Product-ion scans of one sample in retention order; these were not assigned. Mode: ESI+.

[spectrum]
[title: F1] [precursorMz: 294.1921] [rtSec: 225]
99.0446 = 32
109.1026 = 39
125.0358 = 46
125.0603 = 36
135.1187 = 41
161.0987 = 32
169.1267 = 39
177.1222 = 30
179.1067 = 32
180.1324 = 32
187.0709 = 42
201.1241 = 36
203.1025 = 38
203.1308 = 34
209.0926 = 40
209.1156 = 37
209.1444 = 36
223.0439 = 41
223.1627 = 35
231.1289 = 39
257.7551 = 22
259.1511 = 100
260.1576 = 37
271.3209 = 15
275.1953 = 32

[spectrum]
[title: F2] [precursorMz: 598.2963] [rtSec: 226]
133.0860 = 31
134.9985 = 36
167.0339 = 31
184.0724 = 100
185.0794 = 44
188.9162 = 38
201.0931 = 40
207.0709 = 40
210.1402 = 30
213.1044 = 43
267.1132 = 36
296.8598 = 40
306.6843 = 42
325.1835 = 40
382.1417 = 44
410.0982 = 39
451.1325 = 34
463.1095 = 32
513.7802 = 32
539.9147 = 33
543.6442 = 32
565.2267 = 34
579.2806 = 60
580.1548 = 37
594.0463 = 32
596.3275 = 36
596.3936 = 32
598.2950 = 36

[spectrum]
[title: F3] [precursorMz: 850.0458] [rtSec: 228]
165.0537 = 21
172.0553 = 32
209.1184 = 20
224.9300 = 24
225.0851 = 24
248.9964 = 21
251.1183 = 21
254.1168 = 24
263.1189 = 19
297.0927 = 24
297.9259 = 21
303.1920 = 21
343.1040 = 23
413.2563 = 21
435.0932 = 27
443.1372 = 21
443.1916 = 21
510.2085 = 28
533.3155 = 25
537.2940 = 20
595.2143 = 21
675.9993 = 22
696.2967 = 27
769.8398 = 29
803.2673 = 22
807.9965 = 100
809.0028 = 28
814.5979 = 37

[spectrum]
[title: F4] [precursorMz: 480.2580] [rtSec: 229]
87.0525 = 24
107.0730 = 28
108.0514 = 30
121.0601 = 25
123.0587 = 34
133.0891 = 38
142.0878 = 30
149.0986 = 25
151.0713 = 24
155.0975 = 32
199.1218 = 35
215.0911 = 27
221.1360 = 23
260.1095 = 26
283.1720 = 100
284.1721 = 24
301.1705 = 24
301.2085 = 25
307.1649 = 36
319.1641 = 24
319.2067 = 27
352.1775 = 26
373.1754 = 24
383.1451 = 28
398.0941 = 37
409.2050 = 33
463.2404 = 28
465.2811 = 25

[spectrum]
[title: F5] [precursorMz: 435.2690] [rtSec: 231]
123.0785 = 60
135.0401 = 71
163.0372 = 61
168.0790 = 67
173.0503 = 92
173.0686 = 63
201.1297 = 69
209.1156 = 60
213.1073 = 62
215.1290 = 63
222.0978 = 75
247.1397 = 64
265.1020 = 61
266.1081 = 74
269.1346 = 62
283.0798 = 62
283.1869 = 67
300.0675 = 78
304.0858 = 62
315.0858 = 58
329.1532 = 63
330.1144 = 93
399.2054 = 100
401.1620 = 60
416.2564 = 63
418.6691 = 73
419.1638 = 69
433.2719 = 60

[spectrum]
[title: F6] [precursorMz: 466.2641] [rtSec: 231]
92.8838 = 73
125.1003 = 85
149.0209 = 60
157.0645 = 63
167.1084 = 71
171.0997 = 74
179.1013 = 66
184.0677 = 63
189.1020 = 75
190.1121 = 79
227.1315 = 66
228.1555 = 70
243.1199 = 81
245.1389 = 63
248.1628 = 66
271.0033 = 74
306.0858 = 60
351.1821 = 75
413.2061 = 73
429.2097 = 69
431.2256 = 71
432.2947 = 69
433.2335 = 100
445.2447 = 60
451.2676 = 78
463.2678 = 82
464.2439 = 73
464.2860 = 63

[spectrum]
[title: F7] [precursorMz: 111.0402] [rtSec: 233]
88.0253 = 78
96.0115 = 100
99.0090 = 80

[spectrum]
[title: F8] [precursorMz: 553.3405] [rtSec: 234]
109.1005 = 52
113.0602 = 57
137.0597 = 100
140.0455 = 39
161.0634 = 47
173.0948 = 51
177.0534 = 39
207.0710 = 44
209.0782 = 42
243.0226 = 41
263.1029 = 44
288.1293 = 48
311.0760 = 45
360.1611 = 38
381.2485 = 44
382.1340 = 39
392.2180 = 42
397.1111 = 38
416.1429 = 51
449.2598 = 38
465.1482 = 43
488.9576 = 37
508.1901 = 47
516.1758 = 45
532.3430 = 57
541.3477 = 54
551.3088 = 77
553.3380 = 64

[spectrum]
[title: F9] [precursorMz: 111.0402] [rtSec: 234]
77.9976 = 100
88.0281 = 83
97.0330 = 72
99.0149 = 35
111.0401 = 92

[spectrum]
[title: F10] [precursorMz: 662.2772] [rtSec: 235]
153.0889 = 38
191.0762 = 57
209.0849 = 52
303.1956 = 50
311.2057 = 38
335.2184 = 45
344.0696 = 39
352.1850 = 55
359.2411 = 40
393.7707 = 48
399.1380 = 43
409.4263 = 43
417.1505 = 100
432.6876 = 49
445.2281 = 38
447.3531 = 41
503.1906 = 53
503.2814 = 40
546.5032 = 52
546.8983 = 41
547.2285 = 41
570.1053 = 40
611.3762 = 38
619.3749 = 40
628.3123 = 40
643.7839 = 47
644.6972 = 67
646.3235 = 46

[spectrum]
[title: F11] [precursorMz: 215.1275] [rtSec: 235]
109.0694 = 92
125.0936 = 82
154.9416 = 82
155.0332 = 100
169.1189 = 77
175.9653 = 92
193.0231 = 10
197.1072 = 84
213.0667 = 71

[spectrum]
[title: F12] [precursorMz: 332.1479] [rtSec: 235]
91.1220 = 44
123.0763 = 47
123.1160 = 58
138.0670 = 46
145.1012 = 41
149.0598 = 100
167.0724 = 41
171.0790 = 39
175.1119 = 59
181.0648 = 42
184.0731 = 51
203.1421 = 55
209.1181 = 91
212.0871 = 56
231.0806 = 45
240.0597 = 40
241.0679 = 44
248.1002 = 36
261.1332 = 36
277.2271 = 36
283.1000 = 52
295.1881 = 46
296.1924 = 41
297.1442 = 48
297.1941 = 63
307.1859 = 43
312.1674 = 36
330.2361 = 42

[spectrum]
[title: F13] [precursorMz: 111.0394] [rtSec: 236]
83.1521 = 50
88.0256 = 65
90.5290 = 64
98.5151 = 60
99.5299 = 100

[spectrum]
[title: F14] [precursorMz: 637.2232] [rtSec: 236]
145.1155 = 30
209.1069 = 42
225.1448 = 28
246.1127 = 40
249.1032 = 26
252.1306 = 32
256.1077 = 40
261.1139 = 26
323.1755 = 31
325.1620 = 24
338.0268 = 23
388.2242 = 29
435.9065 = 26
440.1320 = 28
440.1636 = 45
449.2766 = 23
459.1395 = 23
465.1481 = 28
474.3468 = 23
481.6790 = 24
509.1899 = 26
516.0582 = 27
537.2481 = 25
563.2906 = 27
568.6726 = 29
573.2946 = 27
611.2778 = 28
637.2245 = 100

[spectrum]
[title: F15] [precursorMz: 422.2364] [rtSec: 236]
97.1054 = 62
102.0685 = 69
112.0373 = 49
123.0410 = 71
123.1182 = 63
127.0735 = 55
161.0937 = 45
171.1440 = 86
174.0612 = 53
177.1089 = 66
216.1039 = 54
221.1330 = 70
231.1245 = 52
232.1278 = 69
245.1375 = 100
246.1470 = 51
291.1572 = 66
295.2215 = 47
300.1984 = 63
306.0962 = 57
324.1949 = 54
325.0939 = 55
351.1188 = 61
363.0605 = 65
374.1667 = 67
380.2516 = 89
387.1966 = 88
388.1968 = 69

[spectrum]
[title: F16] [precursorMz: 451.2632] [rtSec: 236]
92.9854 = 58
108.0875 = 60
138.0623 = 41
151.1152 = 60
158.9662 = 50
176.1129 = 48
181.1022 = 53
187.1035 = 55
205.0136 = 60
217.1221 = 45
245.1624 = 48
251.1247 = 54
254.0060 = 45
259.1773 = 44
293.1348 = 41
303.0848 = 50
309.1750 = 42
333.1542 = 45
335.1845 = 42
363.1476 = 41
397.1506 = 46
428.6693 = 55
431.2415 = 43
433.2377 = 47
436.1431 = 41
449.1863 = 51
449.2808 = 58
451.2647 = 100

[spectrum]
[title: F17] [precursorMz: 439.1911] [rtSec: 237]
80.9499 = 42
99.0782 = 39
133.0860 = 32
161.0558 = 32
167.1033 = 35
179.0827 = 49
186.1123 = 34
207.0738 = 46
209.1472 = 32
211.1241 = 34
233.7323 = 39
245.1220 = 29
261.1878 = 33
267.1523 = 45
272.0942 = 31
280.8833 = 34
285.0667 = 42
312.2341 = 41
332.1173 = 42
381.1786 = 31
383.1956 = 38
385.2258 = 42
387.2613 = 29
409.3257 = 38
437.2255 = 40
437.2409 = 32
437.2812 = 51
439.1926 = 100

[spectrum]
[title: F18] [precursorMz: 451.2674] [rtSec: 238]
99.0426 = 36
109.0652 = 44
109.0797 = 44
142.0878 = 37
153.0790 = 42
209.0696 = 39
213.0783 = 40
224.1318 = 29
231.1229 = 31
251.1279 = 36
259.1389 = 29
275.1326 = 35
291.1640 = 30
313.2044 = 33
325.1548 = 34
352.0955 = 31
393.2580 = 29
396.1965 = 40
408.0598 = 34
413.2282 = 51
414.2270 = 42
416.2808 = 30
417.1655 = 33
436.2677 = 32
436.2968 = 30
449.2378 = 100
449.2861 = 45
451.2624 = 56

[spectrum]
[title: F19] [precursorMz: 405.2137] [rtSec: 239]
110.0347 = 38
126.0983 = 41
128.1109 = 43
131.0913 = 36
151.0785 = 48
157.0842 = 47
179.1445 = 40
181.0887 = 40
203.1278 = 41
205.0874 = 35
207.0737 = 34
213.1362 = 51
217.1425 = 34
218.1132 = 40
228.1464 = 35
231.1209 = 68
243.1235 = 38
245.1384 = 76
263.1995 = 47
265.1769 = 43
355.2130 = 38
363.1815 = 38
369.1881 = 100
373.2361 = 45
384.0909 = 39
387.1964 = 77
387.2542 = 39
388.2035 = 35

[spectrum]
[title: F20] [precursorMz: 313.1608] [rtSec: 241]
91.0536 = 18
105.0299 = 23
121.0972 = 20
165.0902 = 16
165.1176 = 15
183.1168 = 16
187.0980 = 18
191.1000 = 24
197.1490 = 25
200.2004 = 24
201.1353 = 18
211.0777 = 17
215.1843 = 28
220.0818 = 24
224.1615 = 21
249.1532 = 22
261.2005 = 25
261.2391 = 18
266.9020 = 10
269.0237 = 13
277.1508 = 15
279.2364 = 18
292.1212 = 25
297.1852 = 11
313.1602 = 100

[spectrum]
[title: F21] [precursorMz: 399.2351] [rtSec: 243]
127.0847 = 23
147.1123 = 17
165.1661 = 22
169.0774 = 20
175.0329 = 15
183.1064 = 21
189.1210 = 17
217.1396 = 20
233.1156 = 20
239.1275 = 26
247.0772 = 17
249.0497 = 17
249.1375 = 16
277.1641 = 19
301.1186 = 20
312.9052 = 23
317.1605 = 16
331.1613 = 16
337.1938 = 17
349.1991 = 15
360.2023 = 18
365.2720 = 16
374.9283 = 17
375.2192 = 19
379.2441 = 21
381.2380 = 17
382.1454 = 21
399.2310 = 100

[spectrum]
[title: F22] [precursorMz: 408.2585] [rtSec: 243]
107.0462 = 21
111.0840 = 31
125.0980 = 22
133.0767 = 33
149.0305 = 21
162.0133 = 26
167.0698 = 37
171.1075 = 36
172.1075 = 32
177.0903 = 24
186.1231 = 23
195.1055 = 24
203.1250 = 23
213.1014 = 22
220.0818 = 21
231.1193 = 38
232.1273 = 30
245.1402 = 69
327.1508 = 21
329.2071 = 24
345.2466 = 29
355.2066 = 76
373.2225 = 100
374.2358 = 40
375.2278 = 44
375.2594 = 23
381.2133 = 23
406.2264 = 23

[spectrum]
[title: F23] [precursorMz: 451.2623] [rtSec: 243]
107.0853 = 18
126.0961 = 22
156.0744 = 21
181.0834 = 28
182.0906 = 17
183.0979 = 20
195.8782 = 18
218.0927 = 26
221.1181 = 31
243.1525 = 19
257.1489 = 24
269.1352 = 25
279.1235 = 19
295.1803 = 18
307.1543 = 18
321.1700 = 21
371.2460 = 18
375.2181 = 20
383.0398 = 21
393.2183 = 19
397.2178 = 18
401.1180 = 22
415.2267 = 19
416.1143 = 24
418.2245 = 31
432.2574 = 19
435.2715 = 18
451.2676 = 100

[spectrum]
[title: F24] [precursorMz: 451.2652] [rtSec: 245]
109.1046 = 52
111.0484 = 37
154.0569 = 46
160.0532 = 39
166.0820 = 37
168.1120 = 42
174.1188 = 39
181.0833 = 46
217.1425 = 38
226.0643 = 39
246.1432 = 40
252.1147 = 39
252.9898 = 53
267.1520 = 42
274.1440 = 46
293.2129 = 42
297.1131 = 43
307.1159 = 40
315.0750 = 43
331.1143 = 42
335.1854 = 38
357.1377 = 39
419.2547 = 49
431.2783 = 39
436.2051 = 38
449.2585 = 100
449.2953 = 56
451.2624 = 76

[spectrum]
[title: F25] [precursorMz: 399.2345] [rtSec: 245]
80.0527 = 26
109.0631 = 21
123.0388 = 28
123.0895 = 38
123.1204 = 25
125.0980 = 22
155.1123 = 20
163.1159 = 24
165.1227 = 27
175.1092 = 24
183.1195 = 29
197.1239 = 24
226.1511 = 23
228.1315 = 23
258.8061 = 28
300.1948 = 24
303.0500 = 24
323.1004 = 22
340.0985 = 28
344.2095 = 32
344.3350 = 37
365.1922 = 25
365.2606 = 21
367.2171 = 26
368.1233 = 25
381.2367 = 25
397.2455 = 25
399.2362 = 100

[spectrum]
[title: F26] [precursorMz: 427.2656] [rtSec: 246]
109.0631 = 28
135.0783 = 24
140.0689 = 36
153.0519 = 27
177.0903 = 32
181.0513 = 21
181.1262 = 31
183.1007 = 23
187.1089 = 23
203.0627 = 25
205.1160 = 30
219.0979 = 30
233.1430 = 29
245.1530 = 22
247.0616 = 30
255.1255 = 35
275.1226 = 26
303.1989 = 21
311.1635 = 27
369.2340 = 21
373.2059 = 22
377.2646 = 26
380.2320 = 25
393.2234 = 25
393.2854 = 25
395.2432 = 21
425.2270 = 22
427.2663 = 100

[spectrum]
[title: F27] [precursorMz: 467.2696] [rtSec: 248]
83.0525 = 35
112.0794 = 29
123.0432 = 28
124.0818 = 30
130.0828 = 24
197.1192 = 26
207.1310 = 27
210.0912 = 25
211.1270 = 22
215.1115 = 23
231.0534 = 28
243.1620 = 25
251.1252 = 24
252.1275 = 27
261.1300 = 26
281.1399 = 21
293.1382 = 21
293.2233 = 34
299.0732 = 22
301.9369 = 21
340.2563 = 21
353.1594 = 21
410.2191 = 25
413.2282 = 34
431.2713 = 26
432.2706 = 25
449.2567 = 21
467.2657 = 100

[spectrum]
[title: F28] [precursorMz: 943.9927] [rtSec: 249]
91.0556 = 26
165.0487 = 27
181.0461 = 57
191.0754 = 27
271.1638 = 31
310.1301 = 34
311.1286 = 30
321.0741 = 26
335.1759 = 42
336.1946 = 27
345.1324 = 25
355.1122 = 29
380.1780 = 25
393.1477 = 26
395.1052 = 26
418.2462 = 43
423.6832 = 27
441.1561 = 32
469.1570 = 28
495.8790 = 30
534.2298 = 29
553.6929 = 36
588.1355 = 26
666.2098 = 26
879.2133 = 31
927.3771 = 26
941.5423 = 29
943.9939 = 100

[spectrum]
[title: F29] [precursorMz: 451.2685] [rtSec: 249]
103.0954 = 27
124.1173 = 28
135.0840 = 27
173.1236 = 18
183.0846 = 29
209.1128 = 18
213.0696 = 24
217.1427 = 24
223.0647 = 21
236.0906 = 25
265.1092 = 24
277.1006 = 22
290.2083 = 24
291.0216 = 20
313.1270 = 21
325.2122 = 20
335.1772 = 19
336.2201 = 22
337.1064 = 42
353.0287 = 21
393.2259 = 21
414.2351 = 23
414.2877 = 28
431.2746 = 28
434.2935 = 20
448.1818 = 20
449.2415 = 20
451.2665 = 100

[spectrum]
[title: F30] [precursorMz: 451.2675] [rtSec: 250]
99.0426 = 51
107.0545 = 61
120.0887 = 64
142.0901 = 59
153.1061 = 67
191.1029 = 57
209.0753 = 55
227.1268 = 71
245.1448 = 76
249.9887 = 59
265.0994 = 66
271.2423 = 75
286.0947 = 58
309.0597 = 54
315.0929 = 61
332.1245 = 52
335.1794 = 69
393.2185 = 57
394.2362 = 51
413.0140 = 53
414.2188 = 62
415.2188 = 52
428.2126 = 59
428.9657 = 78
432.2617 = 64
433.2170 = 54
449.2481 = 71
451.2656 = 100

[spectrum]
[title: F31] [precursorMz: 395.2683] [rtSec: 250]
117.0733 = 10
118.0857 = 100
118.1063 = 13
119.0887 = 12
143.1085 = 10
147.1051 = 12
153.1036 = 13
155.0827 = 17
161.1290 = 13
169.0879 = 12
179.0827 = 14
187.1090 = 10
191.0809 = 7
198.1188 = 10
205.1189 = 6
211.1327 = 6
247.1711 = 10
278.1927 = 9
279.1867 = 12
282.0206 = 6
291.1573 = 10
293.2131 = 7
353.2714 = 14
357.2694 = 15
361.1781 = 13
378.2269 = 10
393.0096 = 10
393.2208 = 12

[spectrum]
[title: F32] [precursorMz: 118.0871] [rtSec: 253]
118.0882 = 100

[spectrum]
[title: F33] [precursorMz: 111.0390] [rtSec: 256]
74.9727 = 84
88.0252 = 83
97.0329 = 100

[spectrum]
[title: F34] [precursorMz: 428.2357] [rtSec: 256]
91.0574 = 85
111.0862 = 72
113.0623 = 83
139.0732 = 54
143.1085 = 90
153.0888 = 65
243.1557 = 56
265.0897 = 55
267.0710 = 57
269.1086 = 58
275.1325 = 51
275.3238 = 52
277.2238 = 60
285.0801 = 53
285.1372 = 60
327.2046 = 52
346.9924 = 57
354.1837 = 52
370.2088 = 57
375.2541 = 57
387.2142 = 51
408.1520 = 58
411.1899 = 53
411.2280 = 70
413.2483 = 54
426.2254 = 52
426.2612 = 61
428.2320 = 100

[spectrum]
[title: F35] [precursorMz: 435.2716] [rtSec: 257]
99.0901 = 64
107.0525 = 48
126.0961 = 52
132.1108 = 60
151.1128 = 60
163.1185 = 53
171.0971 = 67
191.0699 = 55
209.0840 = 80
257.1108 = 100
259.1421 = 48
275.0501 = 52
291.1989 = 55
297.1682 = 53
325.2265 = 52
353.2340 = 57
366.9496 = 48
377.1953 = 49
383.2968 = 51
385.1672 = 47
391.7968 = 49
401.2107 = 58
404.7215 = 67
416.2848 = 57
417.2564 = 51
419.2469 = 55
419.2835 = 72
433.2170 = 51

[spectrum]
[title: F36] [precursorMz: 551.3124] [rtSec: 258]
121.1083 = 57
127.1140 = 52
133.0825 = 49
137.0249 = 57
155.1075 = 46
169.1267 = 41
184.0732 = 49
201.1637 = 49
249.0186 = 44
267.1589 = 51
271.1541 = 53
284.0977 = 62
290.1102 = 43
296.1891 = 70
333.1943 = 44
361.1844 = 45
379.2097 = 44
387.1715 = 59
393.2306 = 57
408.3572 = 72
451.1370 = 47
493.1693 = 46
493.3061 = 50
503.2950 = 46
519.3152 = 46
548.3174 = 43
549.2963 = 70
551.3149 = 100

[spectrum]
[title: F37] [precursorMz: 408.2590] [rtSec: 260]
109.1088 = 50
111.0883 = 38
137.0621 = 41
147.0811 = 35
175.0357 = 34
197.1268 = 51
201.1524 = 33
213.1096 = 50
221.0799 = 34
231.1290 = 34
250.1900 = 52
282.0975 = 54
301.0947 = 35
303.1437 = 32
323.2079 = 22
334.2111 = 50
340.1904 = 33
347.1148 = 26
349.1697 = 35
357.8823 = 26
368.4364 = 23
371.2693 = 50
373.2208 = 100
373.7556 = 35
375.2097 = 41
389.2434 = 30
391.2266 = 37
392.8010 = 28

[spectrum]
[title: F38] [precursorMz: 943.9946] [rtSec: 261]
91.0556 = 35
108.8660 = 29
181.0847 = 30
201.0565 = 31
207.0657 = 33
220.0023 = 35
288.0855 = 30
300.0975 = 33
307.1476 = 36
321.1062 = 32
356.6911 = 31
357.2057 = 36
368.1007 = 37
371.1391 = 30
373.2023 = 32
380.7442 = 40
385.1205 = 41
387.1401 = 29
418.1569 = 32
421.0807 = 28
461.1738 = 31
617.3533 = 38
623.1707 = 36
667.2313 = 31
725.2651 = 35
913.2534 = 37
936.7966 = 34
944.0015 = 100

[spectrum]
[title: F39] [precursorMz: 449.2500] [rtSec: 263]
101.0948 = 17
121.1104 = 17
125.0972 = 30
143.1134 = 16
151.0835 = 18
171.1022 = 37
172.1024 = 15
211.1357 = 16
212.0929 = 15
225.0717 = 15
227.1308 = 48
228.1347 = 14
229.1326 = 18
231.1200 = 17
235.1356 = 16
245.1375 = 79
246.1440 = 23
279.1271 = 14
303.2269 = 16
304.1068 = 14
317.0652 = 16
333.1617 = 15
390.0872 = 18
397.2184 = 47
412.2349 = 14
415.2350 = 100
416.2378 = 16
421.1991 = 17

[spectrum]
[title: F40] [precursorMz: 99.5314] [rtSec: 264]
90.5252 = 65
97.0302 = 100

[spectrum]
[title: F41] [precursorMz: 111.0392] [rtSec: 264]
74.9778 = 83
88.0242 = 100
91.0290 = 91
96.1304 = 51
99.0131 = 71
105.0137 = 96
111.0380 = 60

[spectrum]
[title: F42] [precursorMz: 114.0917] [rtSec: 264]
103.2347 = 27
114.0920 = 100

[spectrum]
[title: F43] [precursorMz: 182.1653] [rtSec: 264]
113.9646 = 38
141.1439 = 47
146.8593 = 13
147.0835 = 31
159.9638 = 53
163.1185 = 22
165.1345 = 27
182.1616 = 100

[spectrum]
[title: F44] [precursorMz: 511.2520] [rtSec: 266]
127.0735 = 56
151.0346 = 48
157.1093 = 41
163.1185 = 49
179.0641 = 41
181.0888 = 49
191.1056 = 41
193.0452 = 41
237.0537 = 49
243.1681 = 40
267.1652 = 68
279.1070 = 53
292.1723 = 43
293.1653 = 45
295.1463 = 82
312.9405 = 54
322.1863 = 41
324.1375 = 39
327.1221 = 43
405.2255 = 40
421.2355 = 45
453.2207 = 55
458.2113 = 44
465.1223 = 43
471.2432 = 47
477.1912 = 61
507.5135 = 68
511.2523 = 100

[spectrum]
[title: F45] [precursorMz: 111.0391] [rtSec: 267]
87.0062 = 90
97.0316 = 100
99.0169 = 74
106.0163 = 65

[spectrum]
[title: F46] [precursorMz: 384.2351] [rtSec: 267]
80.9464 = 70
126.0649 = 48
129.0690 = 62
140.0667 = 70
159.0088 = 92
169.0776 = 73
175.0804 = 55
178.1024 = 55
192.0770 = 56
193.1585 = 73
196.1344 = 57
223.1003 = 90
242.1092 = 61
265.0930 = 77
267.1003 = 100
282.2277 = 53
292.1962 = 60
299.0904 = 47
331.2086 = 48
333.2305 = 69
337.1697 = 94
338.1621 = 60
351.2083 = 64
364.2168 = 60
367.2049 = 90
367.2582 = 51
368.2074 = 70
382.2234 = 47

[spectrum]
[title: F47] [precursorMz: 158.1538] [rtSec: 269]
102.0932 = 44
158.1525 = 100

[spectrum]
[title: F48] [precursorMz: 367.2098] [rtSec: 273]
141.0896 = 26
161.0987 = 32
168.8476 = 29
177.1698 = 25
216.8820 = 27
247.0805 = 26
251.0397 = 22
257.0726 = 19
267.1653 = 28
270.9281 = 13
277.2139 = 22
343.1410 = 32
344.0696 = 30
346.2487 = 31
347.1815 = 35
347.2185 = 32
347.9968 = 24
349.1994 = 21
351.2381 = 33
365.2191 = 21
367.2049 = 100

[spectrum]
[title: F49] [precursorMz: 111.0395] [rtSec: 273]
86.9988 = 10
88.0265 = 59
89.0241 = 33
90.9437 = 30
96.0116 = 49
97.0307 = 100
98.9516 = 11
99.0149 = 30
100.0343 = 64
105.0157 = 30
108.0193 = 9

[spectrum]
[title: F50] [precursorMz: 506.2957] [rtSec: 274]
123.1249 = 40
124.1040 = 38
125.0959 = 42
133.0975 = 43
147.0787 = 42
173.1105 = 44
177.0852 = 60
209.1140 = 90
227.1244 = 100
237.0415 = 47
267.1198 = 41
283.1526 = 93
291.1981 = 51
301.1810 = 47
306.0755 = 45
309.0610 = 52
358.1945 = 39
371.1141 = 40
371.1812 = 45
415.2392 = 66
439.1418 = 50
445.3121 = 44
453.2535 = 62
469.3250 = 42
471.2555 = 60
472.2685 = 52
491.3476 = 56
492.2337 = 42

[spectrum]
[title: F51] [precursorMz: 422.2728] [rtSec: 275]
113.0602 = 36
125.0958 = 25
133.0997 = 31
139.0802 = 28
153.0863 = 27
162.1019 = 36
171.1075 = 47
172.1078 = 28
183.1088 = 36
189.1156 = 29
190.1148 = 30
204.0242 = 31
245.1375 = 26
259.1228 = 37
262.2265 = 30
263.0384 = 28
267.0872 = 36
283.0764 = 36
296.1991 = 44
297.1544 = 32
313.2043 = 39
341.2287 = 26
363.2119 = 26
369.2287 = 49
372.2388 = 38
382.2816 = 28
387.2394 = 100
420.2406 = 26

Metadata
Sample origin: Homo sapiens
Instrument: maXis
Study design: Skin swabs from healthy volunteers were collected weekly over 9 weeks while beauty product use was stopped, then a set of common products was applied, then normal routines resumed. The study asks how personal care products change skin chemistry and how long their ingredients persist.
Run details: method: C18 positive ESI, maXis Q-TOF; material: skin swab, Face; time: week 5.5; clinical group: healthy; treatment: common beauty products applied
Data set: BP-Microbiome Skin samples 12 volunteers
